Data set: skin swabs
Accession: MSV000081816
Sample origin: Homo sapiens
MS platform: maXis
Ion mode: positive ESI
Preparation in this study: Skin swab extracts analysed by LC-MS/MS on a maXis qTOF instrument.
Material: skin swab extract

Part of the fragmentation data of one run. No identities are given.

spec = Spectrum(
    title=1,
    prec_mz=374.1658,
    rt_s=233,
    peakList=[(91.0520, 260), (95.0866, 230), (125.1393, 300), (151.1442, 218), (181.8292, 55), (198.1839, 1000), (199.1869, 158), (242.2057, 48), (243.2065, 264), (251.9261, 58), (286.1459, 203), (293.1742, 124), (295.0788, 197), (309.2101, 167), (329.2164, 109), (335.2224, 191), (337.1673, 339), (341.1968, 155), (354.1996, 158), (354.2721, 361), (356.2620, 58), (357.2015, 115), (358.1461, 273), (358.2545, 158), (359.2077, 82)]
)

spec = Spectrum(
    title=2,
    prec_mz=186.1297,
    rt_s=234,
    peakList=[(75.0250, 41), (100.0662, 19), (101.9628, 13), (115.0587, 36), (115.9989, 36), (117.0746, 54), (119.9732, 38), (127.0944, 308), (128.0911, 33), (141.9635, 27), (145.1036, 523), (145.9589, 28), (146.1051, 163), (161.9718, 54), (163.1162, 646), (164.1170, 70), (164.1740, 16), (170.1159, 67), (181.1284, 53), (183.1266, 39), (186.1306, 1000)]
)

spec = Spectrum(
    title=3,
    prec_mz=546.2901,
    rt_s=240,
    peakList=[(89.0654, 173), (89.0807, 196), (133.0912, 182), (155.1024, 213), (177.1203, 162), (193.0490, 1000), (194.0513, 329), (209.1488, 160), (237.0745, 720), (255.1205, 238), (264.1251, 267), (281.0995, 193), (298.1608, 196), (319.1713, 162), (323.1758, 193), (331.2080, 167), (354.2200, 211), (356.1566, 173), (357.9992, 178), (393.2121, 218), (439.2122, 220), (483.2256, 211), (488.3223, 169), (509.0057, 229), (516.7704, 204), (544.2885, 207), (544.3650, 709), (546.2850, 180)]
)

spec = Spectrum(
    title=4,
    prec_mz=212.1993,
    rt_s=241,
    peakList=[(125.9801, 46), (156.1532, 134), (165.1223, 165), (170.1293, 129), (212.2027, 1000)]
)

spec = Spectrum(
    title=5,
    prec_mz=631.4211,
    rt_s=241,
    peakList=[(133.0857, 1000), (150.1021, 376), (161.1166, 465), (171.0634, 453), (188.1312, 441), (199.1230, 529), (219.1320, 388), (228.1162, 670), (249.1654, 641), (291.2153, 459), (293.1936, 559), (306.1979, 447), (307.2124, 506), (321.1226, 794), (335.1107, 435), (337.2156, 424), (351.2262, 523), (357.1711, 412), (378.1826, 394), (395.2346, 400), (421.2337, 541), (460.2305, 518), (498.2057, 376), (536.9651, 400), (587.0096, 418), (588.2552, 506), (611.3815, 418), (618.3182, 494)]
)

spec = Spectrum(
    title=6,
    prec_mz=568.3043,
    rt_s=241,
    peakList=[(89.0611, 282), (89.0760, 372), (98.0605, 250), (133.0839, 365), (135.0962, 311), (161.1154, 314), (177.1165, 253), (193.0493, 1000), (202.0841, 301), (227.1903, 250), (237.0762, 506), (243.1413, 420), (262.1524, 237), (271.9865, 346), (275.0410, 253), (292.1378, 269), (305.1943, 244), (349.1819, 478), (358.1977, 292), (361.0995, 276), (369.1465, 314), (377.2181, 289), (378.2500, 260), (441.2782, 301), (505.2374, 250), (557.2870, 282), (561.7920, 244), (565.3487, 247)]
)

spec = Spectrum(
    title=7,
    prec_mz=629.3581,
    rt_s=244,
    peakList=[(89.0610, 257), (111.0745, 241), (115.0746, 166), (133.0868, 421), (147.1024, 320), (175.0999, 160), (177.1093, 913), (178.1061, 217), (193.0521, 972), (195.0560, 241), (219.1276, 150), (228.1195, 172), (237.0782, 1000), (251.1294, 186), (268.0512, 219), (279.2022, 160), (287.2026, 180), (325.6768, 213), (369.1520, 150), (372.1707, 152), (389.1850, 184), (412.9958, 166), (415.1130, 156), (421.1428, 204), (444.2889, 172), (523.9760, 158), (620.8565, 192), (629.3668, 613)]
)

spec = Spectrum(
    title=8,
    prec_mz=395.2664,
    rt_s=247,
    peakList=[(118.0873, 1000), (153.0780, 97), (153.1276, 203), (185.1266, 111), (195.0947, 47), (215.1333, 114), (219.1415, 195), (225.1275, 139), (227.1514, 128), (237.0605, 167), (261.1857, 201), (275.1631, 156), (329.2050, 228), (331.1603, 134), (333.2051, 304), (350.0789, 70), (357.1408, 189), (358.1640, 123), (359.1452, 136), (379.1167, 343), (393.1936, 212), (393.2133, 214)]
)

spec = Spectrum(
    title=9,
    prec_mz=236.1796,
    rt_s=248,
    peakList=[(95.0882, 131), (120.0810, 67), (135.1123, 91), (145.0946, 92), (155.0710, 80), (171.1126, 1000), (172.1222, 109), (173.1249, 86), (183.1940, 87), (195.0979, 105), (216.1499, 78), (220.1746, 78), (226.2128, 178), (227.2148, 61), (236.1814, 97)]
)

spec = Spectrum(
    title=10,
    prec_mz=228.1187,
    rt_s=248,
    peakList=[(123.0819, 116), (228.1209, 1000)]
)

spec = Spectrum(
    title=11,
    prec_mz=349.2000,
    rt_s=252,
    peakList=[(105.0774, 470), (109.0999, 447), (147.1170, 615), (149.0927, 447), (152.0872, 514), (157.0626, 402), (159.1166, 408), (167.0851, 503), (167.1162, 609), (173.1129, 408), (181.1299, 419), (185.1333, 408), (189.1635, 414), (213.1528, 509), (246.2435, 453), (257.1828, 548), (263.1388, 419), (267.1386, 436), (285.1856, 1000), (286.1782, 385), (296.0356, 497), (301.0797, 425), (304.1952, 492), (305.1765, 710), (305.2138, 402), (315.1567, 414), (331.1799, 380), (333.2155, 648)]
)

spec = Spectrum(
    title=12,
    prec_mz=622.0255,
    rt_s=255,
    peakList=[(117.0901, 62), (161.0895, 24), (177.1137, 36), (208.9642, 27), (221.1483, 24), (227.9247, 37), (233.0724, 34), (267.9366, 24), (287.1201, 29), (301.2114, 28), (350.9806, 39), (352.0265, 23), (393.9782, 36), (402.2216, 32), (413.9808, 24), (455.9841, 60), (472.2288, 24), (475.9974, 44), (505.2981, 24), (540.0020, 62), (558.0121, 23), (566.9014, 32), (567.1499, 26), (589.7204, 28), (618.4260, 35), (619.3071, 46), (619.4431, 34), (622.0298, 1000)]
)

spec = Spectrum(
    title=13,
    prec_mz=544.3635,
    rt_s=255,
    peakList=[(87.0469, 554), (89.0601, 386), (131.0727, 408), (133.0860, 786), (150.1288, 472), (173.0783, 309), (177.1100, 858), (193.0551, 545), (203.1251, 335), (221.1401, 365), (234.1471, 331), (237.0749, 893), (241.1220, 365), (263.1484, 305), (289.1193, 386), (295.1953, 459), (298.8235, 352), (319.1146, 339), (353.1604, 386), (379.1154, 318), (389.2328, 301), (457.9653, 373), (498.5038, 352), (523.3409, 537), (525.2884, 421), (526.7130, 399), (527.3462, 605), (544.3614, 1000)]
)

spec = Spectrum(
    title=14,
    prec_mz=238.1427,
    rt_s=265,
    peakList=[(162.0877, 284), (166.1637, 157), (174.0807, 245), (178.1237, 1000), (179.1250, 408), (213.9231, 269), (219.1396, 166)]
)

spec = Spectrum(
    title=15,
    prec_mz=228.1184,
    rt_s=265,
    peakList=[(93.0716, 182), (97.0592, 35), (123.1142, 117), (125.0945, 114), (128.9582, 187), (129.0884, 176), (133.1008, 136), (167.0798, 105), (175.1443, 194), (184.1661, 84), (186.9831, 101), (191.1762, 165), (193.1225, 213), (209.1149, 114), (211.1782, 94), (228.1219, 1000)]
)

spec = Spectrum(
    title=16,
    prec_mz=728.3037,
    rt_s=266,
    peakList=[(147.0594, 127), (168.1039, 189), (193.0569, 155), (197.0882, 121), (201.1115, 151), (241.1615, 103), (270.2426, 114), (359.0758, 173), (385.0894, 1000), (386.0913, 196), (387.0977, 107), (417.0586, 104), (429.1125, 202), (473.1424, 182), (496.2095, 109), (540.9309, 164), (561.8135, 111), (563.1279, 117), (595.9983, 127), (692.2321, 107), (693.2872, 110), (711.2717, 134), (712.2972, 217), (713.2863, 150), (725.4641, 562), (725.5048, 251), (726.4704, 354), (728.3118, 925)]
)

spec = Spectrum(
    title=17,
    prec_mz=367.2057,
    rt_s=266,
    peakList=[(95.0484, 204), (113.0639, 218), (124.1197, 227), (127.0731, 210), (137.0576, 255), (210.1414, 193), (217.1608, 187), (218.1342, 224), (227.1804, 278), (231.1782, 252), (232.1510, 309), (233.1127, 278), (241.1900, 261), (242.1730, 235), (251.0993, 218), (251.1356, 436), (279.1948, 246), (285.1816, 394), (285.2054, 215), (316.1935, 244), (319.1918, 476), (321.2050, 1000), (322.2197, 201), (331.2664, 190), (333.2077, 337), (349.0669, 227), (349.1999, 649), (367.2081, 470)]
)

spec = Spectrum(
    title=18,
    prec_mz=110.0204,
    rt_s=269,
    peakList=[(89.5135, 291), (90.5083, 213), (98.5146, 260), (110.0218, 1000)]
)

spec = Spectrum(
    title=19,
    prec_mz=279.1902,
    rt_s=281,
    peakList=[(121.0884, 264), (122.1079, 205), (127.1175, 262), (135.1221, 192), (149.0407, 145), (159.1158, 257), (173.1314, 140), (175.1363, 132), (181.1295, 109), (183.1105, 67), (207.1059, 233), (215.1773, 1000), (216.1847, 158), (219.1363, 246), (233.1353, 241), (233.1952, 215), (234.1397, 223), (235.1333, 212), (237.1438, 130), (261.1172, 262), (261.1982, 207), (277.1577, 168), (277.1851, 176)]
)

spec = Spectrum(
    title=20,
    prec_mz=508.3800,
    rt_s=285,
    peakList=[(89.0627, 27), (109.0995, 22), (110.0668, 21), (146.0854, 50), (155.0962, 29), (191.1280, 21), (194.0954, 29), (226.2548, 37), (234.1337, 36), (257.1498, 24), (270.2422, 30), (271.2249, 23), (289.2557, 22), (294.1901, 117), (295.2043, 28), (297.1942, 25), (317.1748, 41), (340.1919, 31), (351.0744, 22), (374.3154, 22), (421.3017, 25), (464.3577, 41), (471.1328, 20), (489.3119, 22), (492.3493, 26), (505.1646, 21), (505.2723, 27), (508.3842, 1000)]
)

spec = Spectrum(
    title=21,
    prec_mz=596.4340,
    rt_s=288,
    peakList=[(87.0438, 36), (89.0605, 107), (141.0534, 36), (177.1135, 87), (188.1007, 50), (189.1252, 40), (193.0501, 54), (207.0909, 39), (217.1313, 40), (254.1563, 42), (261.1321, 46), (267.1556, 39), (270.2414, 98), (275.2705, 48), (319.1355, 42), (321.2028, 36), (345.2036, 102), (346.2236, 42), (382.2426, 112), (386.2354, 112), (428.2544, 95), (523.2835, 42), (557.2782, 40), (593.3423, 37), (593.3766, 46), (594.0311, 37), (594.3702, 49), (596.4368, 1000)]
)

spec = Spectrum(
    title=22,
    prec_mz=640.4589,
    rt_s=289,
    peakList=[(145.1214, 102), (157.0872, 188), (162.1081, 100), (163.1133, 96), (167.0928, 117), (175.1069, 102), (193.0496, 239), (255.1521, 92), (255.2082, 133), (257.1942, 88), (285.1898, 88), (305.1747, 129), (319.2264, 349), (320.2271, 109), (323.1837, 97), (331.1165, 101), (333.1409, 90), (345.2088, 265), (346.2103, 111), (384.3003, 94), (392.2477, 88), (449.2177, 90), (475.1812, 105), (501.3106, 92), (533.8900, 107), (541.2778, 102), (638.4187, 125), (640.4633, 1000)]
)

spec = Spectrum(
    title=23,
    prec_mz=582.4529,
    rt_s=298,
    peakList=[(89.0620, 24), (117.0908, 21), (133.0841, 31), (155.0497, 20), (161.0502, 27), (234.1670, 18), (241.1754, 19), (256.2657, 22), (278.1982, 22), (300.2911, 54), (316.1614, 23), (318.3295, 19), (344.3138, 43), (356.2251, 18), (364.2125, 21), (370.1650, 24), (375.2184, 19), (379.1949, 27), (384.1126, 18), (388.3427, 108), (432.3655, 81), (481.2260, 25), (485.3107, 18), (517.1559, 19), (520.4160, 20), (575.3651, 23), (580.4404, 30), (582.4563, 1000)]
)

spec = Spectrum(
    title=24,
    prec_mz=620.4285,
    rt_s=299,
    peakList=[(88.0244, 123), (89.0603, 167), (148.0544, 161), (149.0244, 129), (173.1322, 117), (225.9329, 137), (229.9265, 122), (237.0893, 124), (243.1195, 282), (272.0950, 129), (272.1680, 135), (274.9336, 159), (297.7590, 201), (336.9581, 110), (337.1665, 107), (375.1959, 148), (410.1537, 114), (419.2302, 134), (436.3119, 108), (441.2705, 110), (444.3251, 311), (451.2294, 177), (452.1685, 147), (452.2435, 1000), (453.2538, 194), (540.0059, 429), (572.2523, 123), (618.4481, 171)]
)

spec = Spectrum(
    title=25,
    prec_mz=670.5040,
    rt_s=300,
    peakList=[(103.0404, 18), (133.0824, 18), (175.1118, 17), (256.2130, 17), (288.1631, 28), (298.0437, 18), (308.1987, 29), (316.2215, 28), (325.1239, 17), (350.0064, 17), (357.2030, 18), (365.2722, 18), (388.3438, 137), (389.3443, 17), (429.2013, 21), (432.3635, 93), (433.3714, 23), (476.3953, 80), (494.7146, 18), (520.4237, 86), (571.3224, 32), (664.1449, 17), (664.4138, 18), (666.8598, 20), (667.3671, 25), (668.3579, 21), (668.4933, 38), (670.5083, 1000)]
)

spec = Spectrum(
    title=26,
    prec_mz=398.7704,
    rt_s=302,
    peakList=[(133.0888, 94), (136.9232, 89), (149.0591, 78), (171.0829, 96), (173.1345, 74), (206.1234, 85), (219.1726, 80), (245.0990, 80), (256.2544, 73), (267.1228, 118), (285.1302, 194), (286.1472, 115), (287.1461, 108), (291.2314, 108), (301.2176, 91), (323.1891, 168), (336.2321, 83), (340.3204, 81), (341.1941, 88), (357.1570, 75), (357.2009, 590), (358.2106, 101), (359.2221, 110), (360.2077, 73), (363.2329, 80), (386.1174, 93), (397.2567, 93), (398.7741, 1000)]
)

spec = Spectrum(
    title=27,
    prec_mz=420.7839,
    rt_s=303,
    peakList=[(85.0994, 159), (99.0465, 244), (107.0731, 193), (154.9669, 163), (201.1147, 198), (210.2288, 149), (220.1578, 323), (268.2548, 161), (274.7062, 182), (275.1801, 169), (275.9493, 153), (320.1941, 182), (322.2670, 151), (330.7374, 151), (331.1758, 177), (335.1254, 187), (339.1783, 149), (361.1858, 182), (376.2137, 157), (376.2687, 494), (377.2578, 331), (383.7209, 175), (401.2422, 315), (402.2284, 294), (403.2285, 173), (418.8071, 193), (419.2637, 302), (420.7885, 1000)]
)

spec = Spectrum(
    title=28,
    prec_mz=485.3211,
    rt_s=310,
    peakList=[(87.0457, 88), (103.0775, 120), (106.0338, 105), (118.0574, 72), (131.0943, 110), (163.1481, 71), (189.0467, 67), (189.1219, 95), (207.1740, 87), (209.1518, 74), (271.1490, 86), (275.2218, 99), (289.1122, 74), (319.2479, 63), (340.2364, 81), (393.3080, 88), (396.1605, 66), (397.1877, 69), (397.2763, 99), (401.3065, 103), (403.2964, 84), (409.3044, 87), (439.3119, 122), (440.3313, 73), (455.3262, 81), (468.3132, 68), (483.8171, 113), (485.3268, 1000)]
)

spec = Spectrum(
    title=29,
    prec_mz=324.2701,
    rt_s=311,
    peakList=[(89.0635, 274), (109.0807, 197), (111.0798, 140), (125.9643, 35), (134.1052, 197), (157.1561, 152), (197.1238, 198), (217.1192, 107), (227.1447, 154), (288.2010, 74), (289.2246, 80), (290.2134, 239), (307.2522, 1000), (308.2224, 105), (308.2505, 782), (322.1732, 259), (322.2390, 107)]
)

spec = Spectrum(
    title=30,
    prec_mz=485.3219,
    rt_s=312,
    peakList=[(103.0743, 290), (116.1213, 140), (118.0871, 143), (133.0890, 134), (135.1193, 167), (147.1041, 126), (177.1274, 152), (185.1337, 113), (212.1515, 113), (226.8145, 108), (230.0994, 113), (267.7062, 140), (281.2462, 101), (284.1710, 105), (319.1283, 112), (336.2475, 101), (357.2633, 120), (371.2630, 108), (396.1809, 133), (406.3489, 119), (421.2817, 122), (447.2650, 129), (455.2993, 113), (463.2146, 178), (465.2755, 110), (466.7066, 117), (469.3322, 108), (485.3238, 1000)]
)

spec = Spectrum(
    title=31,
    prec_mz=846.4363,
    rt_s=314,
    peakList=[(119.0864, 260), (120.0892, 11), (129.0538, 12), (135.0818, 61), (281.1362, 125), (282.1483, 21), (415.2105, 1000), (416.2131, 326), (417.2183, 42), (432.2353, 455), (433.2413, 141), (434.2430, 29), (437.1989, 25), (511.3150, 12), (807.9921, 27), (828.4219, 12)]
)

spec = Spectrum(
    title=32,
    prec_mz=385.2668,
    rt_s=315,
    peakList=[(126.0805, 28), (155.0823, 19), (175.1077, 72), (185.0928, 1000), (186.0965, 120), (187.0955, 11), (203.1029, 317), (204.1072, 53), (385.2683, 162)]
)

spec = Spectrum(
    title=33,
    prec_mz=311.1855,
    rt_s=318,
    peakList=[(85.0986, 831), (107.0554, 662), (109.0975, 466), (140.1361, 804), (151.0735, 642), (209.1084, 466), (209.1299, 513), (251.1608, 1000), (251.2055, 399), (255.2099, 629), (274.6984, 230), (293.2134, 540), (294.1482, 108), (309.2090, 372), (309.2761, 169)]
)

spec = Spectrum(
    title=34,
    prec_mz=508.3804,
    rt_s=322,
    peakList=[(88.0783, 24), (132.1045, 25), (151.0931, 24), (176.1268, 46), (177.1198, 24), (220.1547, 39), (270.2465, 238), (271.2467, 88), (314.2686, 873), (315.2719, 197), (326.2155, 147), (358.2939, 969), (358.4026, 24), (359.2971, 343), (402.3198, 1000), (403.3223, 233), (404.3234, 43), (446.3459, 436), (447.3470, 132), (450.0786, 24), (464.3590, 43), (470.3382, 30), (471.3383, 36), (490.3744, 416), (491.3776, 120), (492.3797, 43), (506.3093, 43), (508.3838, 523)]
)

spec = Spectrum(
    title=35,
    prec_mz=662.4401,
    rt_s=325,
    peakList=[(152.1046, 74), (158.0771, 91), (161.1154, 70), (177.0770, 79), (233.2175, 71), (239.1301, 68), (243.2498, 72), (268.2294, 71), (305.1569, 76), (310.1413, 75), (327.1988, 67), (327.2847, 108), (329.2527, 80), (332.1496, 70), (336.2246, 72), (348.7262, 71), (350.3027, 84), (372.2409, 83), (377.2148, 76), (415.3024, 72), (422.2504, 68), (425.2985, 81), (457.2811, 76), (521.8058, 79), (548.7738, 85), (563.3359, 74), (660.4860, 85), (662.4454, 1000)]
)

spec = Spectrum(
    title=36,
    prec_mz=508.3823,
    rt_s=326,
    peakList=[(103.0763, 18), (133.0829, 18), (204.1290, 16), (211.1517, 16), (226.2170, 1000), (227.2191, 91), (228.2221, 15), (239.1444, 19), (255.1612, 15), (270.2397, 17), (314.2747, 17), (326.2184, 37), (344.7313, 34), (358.2924, 17), (402.3148, 15), (427.3008, 96), (441.2570, 15), (446.3056, 16), (447.3527, 25), (463.2349, 17), (464.2310, 17), (464.3584, 81), (464.4344, 15), (492.0599, 17), (493.3541, 16), (506.3099, 18), (506.8648, 20), (508.3852, 330)]
)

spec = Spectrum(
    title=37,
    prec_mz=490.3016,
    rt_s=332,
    peakList=[(107.0895, 162), (121.1028, 171), (123.0792, 139), (131.0723, 167), (145.1255, 197), (163.1260, 284), (185.1445, 152), (239.1474, 366), (277.1942, 135), (290.1831, 141), (300.7200, 148), (333.2145, 165), (347.1895, 135), (349.3079, 169), (364.3590, 222), (365.3481, 197), (393.3212, 1000), (394.3258, 280), (395.3210, 139), (409.3812, 195), (410.3520, 869), (411.1342, 180), (411.3446, 308), (428.3110, 201), (444.2858, 152), (450.1622, 184), (470.1053, 141), (490.2954, 182)]
)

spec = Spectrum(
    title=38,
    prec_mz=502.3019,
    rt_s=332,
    peakList=[(109.1001, 192), (131.0742, 154), (133.0875, 183), (177.1140, 196), (191.1259, 137), (193.0462, 150), (239.1505, 289), (258.0967, 156), (341.1520, 140), (341.1886, 202), (361.1917, 192), (364.3390, 202), (376.3492, 219), (393.3115, 179), (405.3225, 702), (405.3791, 210), (406.3292, 235), (406.3578, 171), (407.2957, 140), (419.3165, 154), (422.3499, 1000), (423.3506, 483), (481.3251, 154), (482.2213, 161), (483.3151, 138), (487.3422, 138), (499.3007, 144), (502.2975, 161)]
)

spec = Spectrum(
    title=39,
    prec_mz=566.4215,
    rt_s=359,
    peakList=[(133.0904, 15), (177.1146, 11), (212.2356, 39), (240.2323, 1000), (241.2348, 168), (328.2846, 20), (372.3214, 13), (416.3409, 12), (443.3351, 28), (485.3449, 30), (486.3454, 11), (487.3598, 65), (488.3618, 10), (494.4024, 24), (522.3984, 126), (523.3993, 30), (538.4333, 40), (539.4394, 16), (563.4033, 11), (566.4238, 611)]
)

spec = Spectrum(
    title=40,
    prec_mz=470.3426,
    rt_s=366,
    peakList=[(119.0892, 77), (147.1171, 69), (161.1335, 78), (175.1519, 64), (177.1640, 48), (189.1654, 177), (191.1793, 70), (201.1636, 328), (205.1572, 95), (215.1766, 81), (217.1042, 51), (219.1731, 350), (229.1961, 66), (231.1702, 56), (235.1719, 83), (237.1909, 52), (247.1659, 184), (261.1848, 71), (262.1861, 51), (327.2303, 61), (359.2063, 55), (407.3377, 121), (425.3275, 55), (435.3226, 240), (436.3282, 71), (453.3364, 391), (454.3363, 79), (470.3453, 1000)]
)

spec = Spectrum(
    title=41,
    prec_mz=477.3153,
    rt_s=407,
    peakList=[(89.0572, 61), (133.0919, 84), (135.0822, 25), (171.1694, 47), (177.1098, 46), (177.1763, 28), (182.0550, 33), (205.1430, 30), (231.2150, 34), (247.0563, 36), (267.0925, 32), (271.2047, 38), (282.2879, 27), (297.2528, 27), (341.2831, 35), (345.2921, 33), (359.2898, 55), (370.2812, 34), (380.2024, 45), (389.1859, 30), (389.2212, 32), (445.2880, 26), (457.3540, 27), (474.3463, 38), (475.3045, 929), (475.3717, 28), (475.8080, 508), (477.3166, 1000)]
)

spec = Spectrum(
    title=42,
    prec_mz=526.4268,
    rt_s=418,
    peakList=[(87.0444, 50), (87.0810, 50), (89.0607, 108), (99.1211, 56), (113.1353, 51), (123.0683, 48), (133.0872, 342), (175.1114, 52), (177.1113, 119), (205.1407, 56), (207.1529, 55), (229.2165, 87), (251.1577, 62), (283.1871, 53), (291.2281, 61), (327.2000, 1000), (328.2040, 60), (331.2720, 62), (341.2400, 62), (384.2977, 51), (471.2325, 99), (496.3213, 66), (496.8230, 52), (498.3316, 52), (509.4062, 241), (523.5558, 50), (524.2195, 73), (526.4319, 915)]
)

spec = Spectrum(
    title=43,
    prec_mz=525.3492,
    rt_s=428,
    peakList=[(88.0487, 35), (89.0612, 38), (103.0747, 58), (133.0847, 47), (147.1029, 59), (161.1158, 37), (177.1114, 38), (185.1947, 48), (191.1280, 78), (221.1585, 37), (228.1189, 50), (233.1580, 41), (250.1877, 30), (255.1506, 37), (263.1857, 31), (279.1750, 48), (308.2273, 38), (316.7218, 33), (323.2602, 53), (346.2343, 30), (358.1813, 32), (409.3446, 35), (417.2492, 70), (435.2587, 32), (475.2719, 43), (523.2863, 32), (523.3640, 47), (525.3475, 1000)]
)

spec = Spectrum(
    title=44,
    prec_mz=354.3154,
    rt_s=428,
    peakList=[(97.1018, 43), (99.0637, 170), (101.0446, 99), (113.0752, 88), (113.1223, 18), (127.0971, 102), (147.0801, 109), (149.0895, 41), (172.1095, 95), (177.0910, 85), (228.1233, 77), (279.2236, 53), (285.2552, 39), (295.2794, 77), (303.2542, 31), (306.2785, 40), (313.2915, 181), (314.2898, 57), (315.2273, 37), (315.7827, 40), (321.3157, 62), (331.3073, 522), (332.3041, 157), (332.8075, 36), (334.3124, 49), (338.3418, 103), (352.3457, 57), (354.3176, 1000)]
)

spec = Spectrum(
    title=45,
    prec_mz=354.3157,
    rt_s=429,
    peakList=[(99.0652, 106), (114.9855, 78), (129.0733, 142), (153.1606, 130), (208.8416, 84), (228.1174, 162), (280.2610, 115), (293.1742, 98), (295.2853, 214), (296.2824, 179), (309.1453, 48), (311.1070, 112), (312.1631, 130), (312.2798, 209), (313.2919, 377), (315.2884, 105), (321.2968, 123), (328.7065, 41), (331.0381, 112), (331.3029, 842), (332.2176, 44), (332.3022, 76), (333.3654, 37), (333.8899, 42), (334.8505, 53), (338.3416, 240), (349.3246, 105), (354.3205, 1000)]
)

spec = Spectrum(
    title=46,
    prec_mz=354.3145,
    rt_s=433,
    peakList=[(99.0618, 120), (99.1179, 147), (103.0467, 118), (113.0795, 303), (131.0985, 115), (146.0404, 129), (155.0054, 149), (155.1093, 100), (167.1125, 156), (183.0149, 122), (195.0772, 134), (198.9980, 108), (199.0240, 222), (211.0935, 186), (213.0524, 102), (220.0387, 93), (231.2264, 139), (250.8985, 147), (295.2743, 100), (300.0251, 112), (313.1366, 110), (313.3093, 257), (314.3001, 100), (331.1534, 252), (331.3002, 1000), (332.3077, 95), (333.3043, 186), (350.1916, 149)]
)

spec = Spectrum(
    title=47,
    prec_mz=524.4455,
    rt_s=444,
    peakList=[(87.0535, 88), (89.0620, 101), (103.0737, 93), (133.0878, 246), (161.1327, 107), (177.1135, 172), (185.1855, 93), (219.1744, 94), (228.1230, 131), (229.2167, 152), (245.1380, 89), (267.1790, 96), (273.2603, 89), (283.2671, 201), (284.1779, 85), (284.2802, 77), (329.1857, 76), (400.2552, 105), (417.2375, 76), (439.3177, 73), (442.2333, 81), (457.3528, 95), (479.3915, 122), (485.2665, 79), (489.2976, 152), (507.3163, 93), (509.2610, 90), (524.4533, 1000)]
)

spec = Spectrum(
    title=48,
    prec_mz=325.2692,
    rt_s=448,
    peakList=[(98.9896, 119), (127.1510, 112), (154.1503, 19), (185.1371, 104), (210.9213, 66), (243.0101, 80), (289.1514, 69), (291.0687, 26), (306.2090, 45), (323.3105, 92), (325.2697, 1000)]
)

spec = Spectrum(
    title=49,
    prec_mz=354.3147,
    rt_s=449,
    peakList=[(89.0384, 73), (95.0156, 177), (99.0622, 76), (101.0587, 106), (111.0613, 80), (115.0544, 98), (117.0736, 186), (127.0943, 73), (154.1015, 79), (162.9611, 108), (197.1703, 62), (228.1174, 53), (240.2209, 68), (258.0753, 109), (268.0903, 74), (295.2834, 306), (311.2780, 90), (312.8080, 59), (313.2872, 140), (314.2959, 26), (331.3026, 948), (332.2700, 54), (332.3017, 91), (333.2942, 103), (336.2701, 98), (352.1985, 82), (352.2651, 94), (354.3152, 1000)]
)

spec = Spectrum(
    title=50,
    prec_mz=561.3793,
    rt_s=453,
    peakList=[(89.0628, 35), (115.0809, 28), (125.1323, 47), (133.0840, 65), (135.0990, 29), (147.1024, 44), (161.1286, 31), (177.1138, 40), (205.1507, 36), (223.1328, 36), (229.2152, 77), (257.1416, 38), (267.1694, 37), (273.9042, 28), (287.2617, 106), (298.2769, 27), (323.2383, 31), (329.1831, 33), (351.1808, 27), (387.2143, 31), (463.2764, 28), (536.9798, 38), (541.3458, 31), (550.8881, 34), (558.3813, 54), (558.9026, 26), (559.4152, 381), (561.3798, 1000)]
)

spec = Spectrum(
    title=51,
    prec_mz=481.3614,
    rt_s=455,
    peakList=[(89.0601, 182), (122.1030, 126), (137.1320, 154), (147.0638, 119), (185.1863, 136), (207.0361, 63), (239.2344, 166), (283.1885, 156), (297.1341, 68), (301.2343, 75), (309.1904, 83), (335.2038, 93), (341.1173, 131), (354.1571, 66), (363.1056, 58), (371.0972, 88), (383.2937, 143), (383.3210, 66), (405.3573, 131), (417.2841, 167), (437.3042, 101), (438.1697, 83), (445.2476, 119), (463.3161, 141), (479.2055, 151), (479.2920, 121), (479.3505, 143), (481.3654, 1000)]
)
